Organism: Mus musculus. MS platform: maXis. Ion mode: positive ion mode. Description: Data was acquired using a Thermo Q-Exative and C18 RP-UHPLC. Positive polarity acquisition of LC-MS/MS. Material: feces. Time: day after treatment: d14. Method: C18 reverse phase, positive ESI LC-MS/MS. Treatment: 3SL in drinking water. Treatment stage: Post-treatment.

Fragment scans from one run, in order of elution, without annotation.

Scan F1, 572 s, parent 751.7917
m/e	751.791	707.439	707.770	421.226	708.931	697.752	483.275	697.090	696.765	99.075	233.163	698.088	371.225	166.077	570.327	702.759	705.080	405.220
Int.	100	3	2	2	2	2	2	2	2	2	2	1	1	1	1	1	1	1

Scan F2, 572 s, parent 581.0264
m/e	581.026	579.317	389.231	108.082	448.274	213.095	103.033	157.115	184.881	424.251	554.327	313.186	390.237	361.198	561.338	505.303	117.086	371.222
Int.	100	5	3	3	3	2	2	2	2	2	2	2	2	2	2	2	2	2

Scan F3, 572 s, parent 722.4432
m/e	722.442	133.079	719.425	720.074	719.678	99.077	117.082	673.747	674.082	719.754	454.263	556.307	674.409	388.218	391.209	115.069	177.102	363.181
Int.	100	2	2	2	2	2	2	2	2	1	1	1	1	1	1	1	1	1

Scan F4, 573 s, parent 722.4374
m/e	722.437	133.077	117.083	720.401	668.397	653.381	305.139	432.243	477.271	99.077	711.402	391.213	667.404	720.178	115.069	425.235	447.254	719.754
Int.	100	2	2	2	2	2	2	2	2	2	2	2	2	1	1	1	1	1

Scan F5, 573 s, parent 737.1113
m/e	737.113	99.077	133.079	734.421	520.297	115.068	682.744	177.099	175.122	446.253	698.147	433.729	735.388	375.198	549.322	521.298	461.260	698.399
Int.	100	2	2	2	1	1	1	1	1	1	1	1	1	1	1	1	1	1

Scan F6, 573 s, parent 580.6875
m/e	580.687	453.266	313.187	467.289	433.248	117.086	389.225	233.167	395.227	255.140	447.277	175.123	573.055	564.330	351.205	156.091	419.239	561.347
Int.	100	5	5	4	4	4	4	3	3	3	3	3	3	2	2	2	2	2

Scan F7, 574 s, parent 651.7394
m/e	389.227	447.267	629.719	505.307	425.737	483.270	648.723	175.123	117.084	649.041	541.311	563.345	363.176	425.236	629.383	512.297	649.385	650.127
Int.	100	73	70	61	57	55	52	49	48	47	45	45	44	44	43	41	40	39

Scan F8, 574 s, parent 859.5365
m/e	859.538	814.820	815.494	800.824	175.122	800.482	800.144	815.152	709.431	801.162	117.088	389.222	563.343	233.159	795.502	157.091	815.842	157.109
Int.	100	6	5	5	4	4	3	3	3	3	3	3	3	2	2	2	2	2

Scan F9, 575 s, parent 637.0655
m/e	634.379	389.227	377.193	151.075	634.707	447.265	403.224	380.223	402.228	319.154	432.742	345.185	117.085	634.040	409.243	133.078	371.220	89.053
Int.	100	92	80	75	72	69	68	67	67	64	60	59	57	52	51	50	48	47

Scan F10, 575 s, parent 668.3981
m/e	668.397	644.058	644.391	644.728	389.207	645.056	447.253	389.229	103.033	621.395	117.084	380.221	505.301	664.885	614.708	649.056	648.729	342.198
Int.	100	14	10	7	7	6	6	6	5	5	5	5	5	5	4	4	4	4

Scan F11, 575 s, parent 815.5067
m/e	815.512	447.268	761.107	505.304	563.346	679.419	390.224	371.221	621.378	175.126	186.112	117.085	389.228	737.458	133.078	722.780	795.490	454.253
Int.	100	3	2	2	2	1	1	1	1	1	1	1	1	1	1	1	1	1

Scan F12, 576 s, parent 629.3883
m/e	629.387	447.268	627.870	505.308	389.229	435.233	391.207	117.085	621.382	186.113	133.079	448.271	623.367	565.341	351.205	377.196	313.182	424.233
Int.	100	3	2	2	2	2	1	1	1	1	1	1	1	1	1	1	1	1

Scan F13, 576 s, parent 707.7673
m/e	707.767	704.735	563.352	653.392	177.102	144.069	361.197	115.070	117.083	695.431	418.223	377.194	477.279	651.390	447.265	425.741	675.647	639.363
Int.	100	2	1	1	1	1	1	1	1	1	1	1	1	1	1	1	1	1

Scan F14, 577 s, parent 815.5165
m/e	815.519	389.228	447.271	737.468	186.113	621.388	505.307	563.344	564.351	117.087	233.165	175.123	771.460	679.429	622.390	771.129	770.806	761.108
Int.	100	2	2	1	1	1	1	1	1	1	1	1	1	1	1	1	1	1

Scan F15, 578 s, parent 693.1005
m/e	693.101	117.086	690.939	108.082	453.273	175.125	549.344	476.290	446.265	690.073	389.235	461.271	377.195	563.347	233.163	477.284	329.679	653.399
Int.	100	2	2	2	2	2	1	1	1	1	1	1	1	1	1	1	1	1

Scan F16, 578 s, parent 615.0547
m/e	615.055	447.274	505.312	613.119	563.357	445.263	175.125	579.342	506.317	99.076	388.224	417.241	405.229	463.269	375.215	612.874	342.198	491.299
Int.	100	5	2	2	2	2	2	2	2	1	1	1	1	1	1	1	1	1

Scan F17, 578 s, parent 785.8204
m/e	785.823	732.119	693.095	403.237	737.122	99.079	177.106	726.454	783.148	783.475	157.115	739.107	410.238	549.327	462.251	732.803	737.462	468.272
Int.	100	3	3	2	2	2	2	2	2	2	2	2	2	2	2	2	2	2

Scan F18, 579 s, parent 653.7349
m/e	653.734	629.391	629.733	505.313	117.086	389.237	630.063	562.841	447.273	198.107	417.235	634.065	409.258	651.425	157.095	361.207	621.389	379.201
Int.	100	12	11	6	6	5	5	4	4	4	4	4	4	4	3	3	3	3

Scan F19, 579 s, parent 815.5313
m/e	815.532	771.148	621.393	447.278	563.359	389.237	505.318	679.437	756.471	770.810	117.088	175.124	771.483	157.095	795.513	756.136	756.804	331.194
Int.	100	2	2	2	2	1	1	1	1	1	1	1	1	1	1	1	1	1

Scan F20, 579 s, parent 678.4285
m/e	678.428	675.658	676.161	675.914	115.070	117.087	395.227	447.274	275.134	389.234	675.750	108.081	175.124	483.286	579.344	664.900	563.358	675.415
Int.	100	2	2	2	2	2	1	1	1	1	1	1	1	1	1	1	1	1

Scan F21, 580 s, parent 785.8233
m/e	785.824	741.467	742.469	741.797	737.123	731.451	693.455	732.107	742.143	133.081	117.084	658.386	707.777	742.805	87.043	727.472	447.271	665.419
Int.	100	5	4	4	4	3	3	3	3	3	3	3	3	2	2	2	2	2

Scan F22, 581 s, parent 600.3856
m/e	600.384	389.240	117.086	447.280	505.319	477.296	387.226	453.278	405.236	564.374	424.260	419.245	233.164	563.362	255.146	584.104	395.741	175.128
Int.	100	3	3	3	2	2	2	2	2	2	2	2	2	1	1	1	1	1

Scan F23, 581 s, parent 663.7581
m/e	663.756	117.088	447.280	89.058	463.274	477.293	233.169	175.127	409.252	461.277	593.371	405.232	563.358	621.405	133.083	389.239	651.409	108.082
Int.	100	2	2	2	2	2	2	2	1	1	1	1	1	1	1	1	1	1

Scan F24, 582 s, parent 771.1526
m/e	771.155	726.785	769.496	397.212	716.783	727.797	725.435	367.203	768.469	717.115	678.421	767.480	769.123	432.254	177.105	556.834	621.396	433.256
Int.	100	3	2	2	2	2	2	2	2	2	2	2	2	2	2	1	1	1

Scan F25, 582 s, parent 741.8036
m/e	741.802	739.456	693.438	693.107	133.082	739.124	692.771	695.426	449.254	694.104	447.273	687.767	593.366	739.783	391.216	609.366	493.289	505.310
Int.	100	3	3	3	2	2	2	2	2	2	2	2	1	1	1	1	1	1

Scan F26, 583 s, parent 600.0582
m/e	600.059	505.331	389.243	117.089	361.209	447.286	563.367	593.381	255.151	380.237	419.249	453.282	157.105	477.297	205.141	351.220	158.962	395.244
Int.	100	3	2	2	2	2	2	2	2	2	2	2	2	2	2	2	1	1

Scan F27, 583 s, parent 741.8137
m/e	741.813	739.122	133.083	117.090	687.767	739.463	432.255	476.291	476.800	693.444	653.406	687.438	491.308	439.272	577.364	693.115	701.186	449.261
Int.	100	2	2	2	1	1	1	1	1	1	1	1	1	1	1	1	1	1

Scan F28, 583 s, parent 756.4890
m/e	756.490	712.470	117.090	157.120	702.449	712.118	433.263	425.257	702.116	702.777	505.328	375.222	233.170	89.058	411.241	708.128	542.327	709.424
Int.	100	3	3	2	2	2	2	2	2	2	2	2	1	1	1	1	1	1

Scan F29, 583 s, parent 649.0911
m/e	649.091	108.085	389.246	433.272	632.389	631.662	347.203	467.310	175.129	489.316	477.306	419.252	453.793	505.325	446.281	395.238	117.088	535.332
Int.	100	2	2	2	2	2	2	2	2	2	2	2	2	2	1	1	1	1

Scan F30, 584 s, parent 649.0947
m/e	649.093	447.285	117.091	389.246	381.230	505.332	388.232	631.663	410.258	631.895	108.084	511.322	377.213	319.170	493.294	99.079	435.253	497.315
Int.	100	3	3	3	2	2	2	1	1	1	1	1	1	1	1	1	1	1
